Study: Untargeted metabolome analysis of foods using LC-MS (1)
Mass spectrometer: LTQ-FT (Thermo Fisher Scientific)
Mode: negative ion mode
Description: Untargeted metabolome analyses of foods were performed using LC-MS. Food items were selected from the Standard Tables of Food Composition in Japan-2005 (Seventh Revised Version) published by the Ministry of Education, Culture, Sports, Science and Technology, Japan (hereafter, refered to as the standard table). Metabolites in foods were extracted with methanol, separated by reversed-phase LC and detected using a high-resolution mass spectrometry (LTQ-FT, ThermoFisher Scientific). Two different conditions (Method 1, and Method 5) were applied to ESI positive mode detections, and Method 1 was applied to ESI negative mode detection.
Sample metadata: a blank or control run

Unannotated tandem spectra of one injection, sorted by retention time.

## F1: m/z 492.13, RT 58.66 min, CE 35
456.28;100
445.41;48
454.19;32
474.45;11
455.18;10
446.31;10
431.90;8
447.32;8
457.19;7
406.84;6
471.29;6
281.17;5
475.06;4
468.78;4
372.30;4
345.05;3
448.52;3
303.90;3
340.59;3
380.98;3
421.25;3
378.92;3
423.76;2
434.28;2
401.53;2
386.06;2
461.34;2
404.06;2

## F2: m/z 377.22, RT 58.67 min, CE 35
331.18;100
359.19;93
341.35;69
343.47;36
315.51;32
360.15;22
263.21;22
323.38;16
305.15;14
308.94;12
303.16;11
339.07;11
154.91;10
248.92;9
324.97;9
307.21;9
287.09;8
288.82;8
243.22;8
357.00;7
334.99;7
193.17;6
183.08;6
289.99;6
291.78;6
376.98;6
344.12;6
297.45;6

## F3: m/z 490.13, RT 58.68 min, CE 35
454.14;100
472.19;9
446.66;9
444.33;6
422.15;5
471.34;5
455.24;5
443.60;5
481.88;4
403.33;3
245.49;3
469.52;3
248.16;3
317.26;3
362.10;3
474.92;3
218.18;2
473.06;2
420.73;2
311.18;2
445.60;2
430.04;2
394.08;2
400.51;2
294.85;2
365.22;2
155.13;1
370.37;1

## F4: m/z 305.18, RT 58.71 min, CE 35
287.12;100
243.25;14
227.11;9
269.10;9
208.92;7
175.10;3
271.26;1
261.05;1
229.11;1
267.22;1
193.08;1

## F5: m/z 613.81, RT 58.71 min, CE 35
545.35;100
422.67;64
595.12;59
550.19;53
569.57;43
517.21;42
567.81;41
577.13;40
476.00;38
596.10;37
591.72;36
555.24;31
518.12;29
599.34;28
566.85;28
551.64;26
352.19;26
575.42;26
355.78;23
454.84;23
558.04;22
406.60;17
521.29;15
505.26;14
525.72;13
577.89;13
277.10;12
596.83;10

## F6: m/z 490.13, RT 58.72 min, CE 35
454.24;100
444.10;13
446.16;10
471.36;6
422.51;5
402.41;3
417.01;3
473.24;3
356.08;2
444.94;2
472.09;2
423.32;2
452.41;2
384.46;2
343.69;2
415.15;2
481.13;2
443.13;2
418.02;1
413.53;1
362.09;1
275.35;1
367.16;1
329.42;1
386.13;1
425.95;1
155.11;1
461.18;1

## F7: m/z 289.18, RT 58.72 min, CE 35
271.24;100
245.10;4
253.10;2
273.33;1
243.29;1
242.62;1

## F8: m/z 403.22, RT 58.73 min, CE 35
385.34;100
357.06;29
367.20;27
359.23;21
366.27;19
357.85;16
345.33;11
331.30;10
309.37;10
288.87;9
339.26;9
247.16;8
295.16;7
360.52;7
342.13;6
261.08;6
389.46;6
325.38;6
160.41;6
335.11;5
171.06;5
285.12;5
227.48;5
327.23;5
313.09;4
166.78;4
274.97;4
386.68;3

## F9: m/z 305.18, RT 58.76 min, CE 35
287.09;100
243.27;17
269.26;8
227.26;8
261.12;4
271.18;4
225.32;3
208.94;2
258.92;2
174.96;1
193.13;1
245.19;1

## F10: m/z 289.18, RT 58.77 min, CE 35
271.19;100
273.28;3
245.11;2
253.24;2
246.15;2
242.81;1
193.11;1

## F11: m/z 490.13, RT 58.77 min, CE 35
454.19;100
443.46;14
472.84;10
471.27;7
445.24;7
480.89;7
452.02;6
446.50;6
269.20;4
380.23;4
467.66;4
444.48;3
474.05;3
385.74;3
264.91;3
394.06;3
198.97;3
455.30;3
226.02;2
316.19;2
425.41;1
342.94;1
466.74;1
375.52;1
428.78;1
313.31;1
403.04;1

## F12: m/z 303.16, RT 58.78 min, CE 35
285.29;100
267.32;12
259.05;4
287.27;2
241.18;2
257.15;2
229.25;1
265.71;1
260.34;1
266.61;1
208.90;1

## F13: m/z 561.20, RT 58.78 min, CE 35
542.93;100
515.00;52
517.28;49
523.46;45
525.31;38
526.04;29
481.21;28
353.49;26
528.71;24
492.51;22
497.71;21
487.31;19
230.92;17
359.42;16
400.53;15
517.94;14
433.81;14
512.62;14
503.25;12
460.83;12
462.12;11
389.20;11
544.45;11
473.31;10
470.81;10
458.87;10
515.89;9
173.09;9

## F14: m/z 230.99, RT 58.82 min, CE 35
213.05;100
186.94;35
169.14;14
111.06;12
184.91;12
193.12;11
188.94;10
202.29;10
95.02;8
89.09;7
195.09;6
211.92;6
162.83;4
231.08;4

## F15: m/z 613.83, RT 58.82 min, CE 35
568.13;100
595.20;66
613.65;52
413.28;37
539.79;37
566.94;24
596.87;22
558.19;21
437.41;20
551.35;18
509.02;16
572.91;16
578.81;15
585.77;14
447.96;13
595.86;13
526.95;12
246.07;12
510.28;12
293.02;11
557.06;11
545.35;10
456.35;10
331.17;9
428.93;9
575.07;8
577.69;7
359.52;6

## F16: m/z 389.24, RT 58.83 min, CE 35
371.28;100
343.17;45
353.20;16
344.07;12
287.38;12
352.41;11
357.40;11
269.14;10
329.54;10
273.17;9
345.77;9
361.52;9
347.01;8
242.98;8
307.19;6
350.86;6
344.82;6
327.61;6
369.20;5
275.14;5
293.20;5
245.37;5
381.47;5
362.29;4
372.12;4
321.16;4
325.46;4
299.29;4

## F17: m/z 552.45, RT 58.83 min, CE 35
535.11;100
533.90;78
503.97;61
221.82;56
456.35;50
509.12;46
537.14;43
520.29;42
505.87;41
507.04;41
460.24;38
403.10;35
466.89;26
539.73;26
462.83;25
542.83;22
528.84;19
516.29;18
507.72;16
483.90;15
454.27;15
510.35;13
379.72;13
484.99;12
404.55;11
524.18;11
514.31;10
323.81;10

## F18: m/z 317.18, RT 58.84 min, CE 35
299.23;100
281.18;9
270.76;6
255.36;5
273.02;5
283.29;3
301.31;3
221.16;2
200.99;2
275.96;2
226.89;2
272.04;1
248.87;1
265.24;1
299.89;1

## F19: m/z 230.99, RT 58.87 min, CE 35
213.09;100
187.01;23
194.72;20
185.09;20
92.91;12
211.03;10
134.89;10
171.04;9
192.95;8
215.99;7
151.02;6
132.94;6
169.16;5
127.25;5
125.34;4
118.93;4
214.95;4
201.16;4
211.97;4
108.97;4
94.89;3
159.07;2

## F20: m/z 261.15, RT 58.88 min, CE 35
243.16;100
245.31;2
217.10;2
214.97;2
244.04;1
225.23;1

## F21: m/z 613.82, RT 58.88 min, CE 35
595.10;100
568.25;91
347.07;90
596.73;84
469.47;65
591.49;63
551.36;58
581.33;57
567.29;52
549.57;51
577.90;44
546.02;43
405.37;41
545.17;39
495.97;39
299.19;34
595.75;34
576.06;33
534.89;31
598.89;29
613.45;29
530.03;28
517.91;27
456.21;26
569.30;26
235.99;25
391.36;25
528.00;23

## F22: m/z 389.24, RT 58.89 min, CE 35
371.21;100
343.18;66
353.28;44
352.05;20
345.04;18
327.39;10
201.06;10
240.00;9
273.15;8
379.95;8
307.34;8
326.26;8
361.59;7
358.99;7
329.34;6
237.04;6
287.21;6
111.14;6
341.23;6
325.16;5
254.99;5
321.01;5
275.27;5
225.11;4
299.08;4
333.22;4
331.16;4
231.09;4

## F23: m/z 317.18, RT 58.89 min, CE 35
299.31;100
281.22;7
255.32;7
201.21;4
273.26;4
270.99;3
283.22;2
259.11;2
104.99;1
231.16;1
229.10;1
300.91;1

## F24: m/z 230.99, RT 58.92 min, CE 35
194.76;100
213.18;98
186.90;95
184.92;39
169.00;30
171.08;21
203.05;14
204.47;13
215.16;13
214.19;11
174.81;10
193.05;9
205.18;8
142.80;7
87.11;7
150.94;7
94.95;5
158.75;5
130.85;5
124.98;5
188.96;5
154.93;4
181.12;4
98.80;3

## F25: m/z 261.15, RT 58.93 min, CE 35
243.11;100
243.86;1
217.08;1
245.22;1
214.97;1

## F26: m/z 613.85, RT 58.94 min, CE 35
567.45;100
577.75;91
595.80;86
604.74;42
558.35;40
570.61;39
568.06;30
481.67;28
545.16;27
527.50;24
533.80;22
529.65;21
613.80;16
518.55;15
476.32;14
556.43;14
381.33;13
586.82;11
568.98;11
539.12;10
576.02;9
332.31;9
441.41;8
369.40;7
550.20;7

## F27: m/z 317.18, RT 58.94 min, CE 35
299.24;100
255.44;9
300.13;8
139.00;2
201.11;2

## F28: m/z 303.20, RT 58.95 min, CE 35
285.21;100
267.23;13
269.21;4
258.92;2
241.28;2
259.88;2
245.21;2
286.27;1
223.35;1
287.13;1
225.08;1

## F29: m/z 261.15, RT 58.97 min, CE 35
243.12;100
245.09;2
216.92;2
225.06;1

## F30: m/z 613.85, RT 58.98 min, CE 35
566.97;100
568.40;69
595.54;66
450.21;32
570.14;32
596.56;31
545.64;26
517.60;22
582.08;21
577.35;18
334.29;14
527.46;14
473.81;13
456.27;13
473.18;13
525.07;12
583.79;11
352.82;9
203.13;9
551.30;8
539.82;8
559.73;8
515.34;7
230.98;7
570.77;7
311.46;7
475.34;7
504.40;7

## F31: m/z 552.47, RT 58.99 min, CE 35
456.24;100
221.88;72
516.30;34
514.14;30
460.28;28
465.01;27
506.08;23
478.40;22
490.39;20
469.18;19
534.36;16
482.51;16
483.75;14
203.93;13
365.41;11
463.02;11
239.45;10
477.28;9
524.71;8
205.17;8
340.10;8
522.09;7
496.65;7
508.74;7
511.99;7
350.23;6
506.96;6
464.02;6

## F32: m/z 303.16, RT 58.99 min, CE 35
285.29;100
267.27;15
241.17;2
287.30;2
272.98;2
224.75;2
259.27;2
257.23;1
269.08;1
223.28;1
243.00;1

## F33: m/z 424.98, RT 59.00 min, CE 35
407.31;100
406.53;93
327.84;70
378.08;58
381.37;54
396.30;35
396.99;34
402.87;33
353.00;32
408.04;29
282.99;27
389.14;23
388.12;23
300.33;22
175.15;19
394.23;19
379.33;17
252.04;17
298.34;16
365.17;15
367.40;14
282.11;11
416.52;11
386.90;10
410.17;9
343.37;8
162.98;7
421.06;6

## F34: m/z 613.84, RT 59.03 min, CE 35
567.65;100
595.28;91
517.03;54
570.21;43
525.81;42
595.92;41
578.61;38
598.78;28
613.79;27
485.37;26
520.40;23
557.25;22
577.73;21
523.95;20
523.17;20
550.21;18
552.78;18
427.96;16
555.14;14
479.95;14
583.22;14
511.89;14
516.39;14
369.00;13
355.89;13
553.46;12
468.56;12
519.45;12

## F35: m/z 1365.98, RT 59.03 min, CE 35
1205.85;100
540.86;80
908.49;13

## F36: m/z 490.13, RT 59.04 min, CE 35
456.34;100
454.12;82
445.37;80
455.15;23
473.99;15
447.35;13
395.29;11
165.91;7
457.28;7
271.88;6
473.30;6
418.80;5
474.98;5
446.24;5
429.57;5
329.86;4
345.18;4
482.21;4
447.97;4
435.30;4
220.11;3
377.87;3
265.09;3
428.25;3
385.13;3
363.72;2
466.50;2
417.39;2

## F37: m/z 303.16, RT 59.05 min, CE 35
285.29;100
267.23;12
257.13;4
258.74;3
269.19;3
282.89;1
287.35;1
231.01;1

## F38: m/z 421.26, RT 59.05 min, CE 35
403.15;100
412.56;98
406.17;54
377.91;46
325.29;46
374.44;43
375.12;41
383.86;32
377.04;29
357.18;23
275.08;20
386.20;19
321.28;18
335.22;18
339.38;17
421.08;16
375.92;16
329.22;16
391.19;14
385.54;13
405.07;12
389.99;12
404.07;10
358.21;10
332.89;9
307.08;9
307.83;8
352.80;8

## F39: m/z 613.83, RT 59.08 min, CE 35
595.30;100
568.00;57
525.35;54
567.22;46
551.26;39
569.23;27
486.45;26
603.98;22
596.33;22
581.36;22
577.89;21
456.62;17
570.39;16
474.89;14
375.20;14
597.06;13
517.12;13
584.59;11
337.11;7
382.23;7
471.32;7
205.96;6
500.19;6
190.88;6
531.20;5
557.86;5
346.30;5
339.44;5

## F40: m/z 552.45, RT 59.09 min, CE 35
456.17;100
516.40;63
514.13;61
221.88;43
529.36;32
440.83;32
457.99;30
293.82;29
542.85;25
515.27;23
505.62;21
507.01;20
382.07;20
507.89;17
203.88;15
478.99;12
422.68;11
238.85;10
253.65;10
483.54;10
337.04;10
367.90;9
301.74;9
535.13;9
534.24;8
439.38;7
272.10;7
491.37;7

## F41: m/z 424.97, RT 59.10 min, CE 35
407.00;100
388.22;66
387.30;62
386.16;37
381.26;36
329.33;31
233.14;26
379.32;25
362.29;23
342.68;21
424.92;18
327.36;16
383.02;16
311.06;15
311.85;15
336.85;14
389.23;14
282.16;13
288.98;12
269.07;11
217.20;11
380.47;10
396.59;9
309.04;8
352.64;7
365.17;7
211.24;7
361.02;7

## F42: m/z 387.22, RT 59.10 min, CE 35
369.31;100
343.14;42
351.28;40
341.08;38
352.15;25
344.03;17
259.34;16
350.30;15
297.05;11
291.28;8
242.99;6
269.18;6
371.62;6
342.02;6
359.16;6
213.12;5
355.92;5
373.03;5
302.96;5
325.28;5
356.80;4
378.28;4
293.20;4
184.99;4
374.90;3
349.19;3
251.19;3
357.42;3

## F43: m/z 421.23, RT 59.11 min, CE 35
385.12;100
403.23;94
386.31;73
374.63;56
375.24;36
353.22;35
398.53;32
292.96;31
404.17;30
333.33;27
360.87;23
291.34;23
375.95;21
357.03;19
206.87;19
325.18;18
339.28;18
400.95;17
278.08;17
376.91;16
378.97;15
359.57;14
327.01;14
334.03;13
392.79;12
334.95;12
162.83;11
341.17;11

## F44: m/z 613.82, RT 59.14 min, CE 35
566.85;100
594.75;55
569.00;53
598.59;51
577.93;48
525.06;46
586.37;41
539.61;41
508.39;35
542.69;33
538.70;31
489.18;31
595.88;30
551.97;28
570.36;25
441.13;22
482.37;22
439.13;19
605.10;18
521.45;17
597.22;17
413.40;17
567.86;17
555.90;16
537.52;15
593.96;15
502.34;14
187.35;14

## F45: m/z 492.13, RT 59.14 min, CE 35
456.33;100
454.24;57
445.48;39
473.96;25
446.47;20
455.56;14
345.17;10
431.35;7
359.91;7
491.91;6
418.54;5
227.17;4
407.14;4
447.88;4
438.28;4
271.20;3
476.97;3
403.75;3
432.34;3
472.21;3
475.24;3
386.64;2
259.96;2
396.04;2
433.28;2
358.39;2
423.95;1
299.17;1

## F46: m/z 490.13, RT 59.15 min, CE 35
454.29;100
444.16;15
472.31;11
443.26;7
471.31;7
452.37;5
410.29;4
444.97;4
374.06;3
447.09;3
334.35;3
446.27;3
459.95;3
303.03;2
158.87;2
480.96;2
402.05;2
258.23;2
418.36;2
432.41;2
328.12;1
466.96;1
395.20;1
272.17;1
371.33;1
462.55;1
475.29;1
394.33;1

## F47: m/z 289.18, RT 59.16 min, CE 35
271.19;100
245.05;2
227.17;2
253.14;2
273.24;2
217.04;1
229.29;1

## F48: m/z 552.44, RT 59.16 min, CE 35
516.12;100
221.82;69
456.13;68
514.05;47
534.43;44
450.99;19
478.29;17
494.88;15
505.98;14
181.17;12
490.16;11
517.35;11
538.84;11
421.22;10
535.41;10
182.93;9
401.07;9
529.41;9
179.93;8
489.15;8
484.41;7
270.26;7
507.29;6
521.80;5
203.95;5
459.96;5
224.09;5
380.94;5

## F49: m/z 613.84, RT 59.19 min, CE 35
567.28;100
596.52;50
570.12;46
552.00;35
454.30;31
594.98;25
595.79;25
555.02;22
592.66;19
397.87;19
597.20;19
511.57;16
520.85;16
585.85;16
539.31;15
551.39;15
593.38;14
475.48;10
472.96;9
502.05;8
550.14;8
524.12;8
518.17;8
542.26;8
587.50;7
273.40;7
424.77;6
565.92;6

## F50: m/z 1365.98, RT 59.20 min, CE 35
1206.06;100
1311.19;35

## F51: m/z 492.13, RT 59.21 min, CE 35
456.22;100
445.43;50
454.22;35
475.20;11
446.59;9
448.30;8
473.18;8
482.47;7
457.31;7
474.04;7
452.96;5
406.95;5
386.27;4
428.07;4
401.18;4
449.31;3
179.76;3
418.86;3
476.66;3
356.83;2
424.21;2
259.79;2
245.81;2
431.77;2
444.17;2
230.19;1
390.12;1
429.23;1
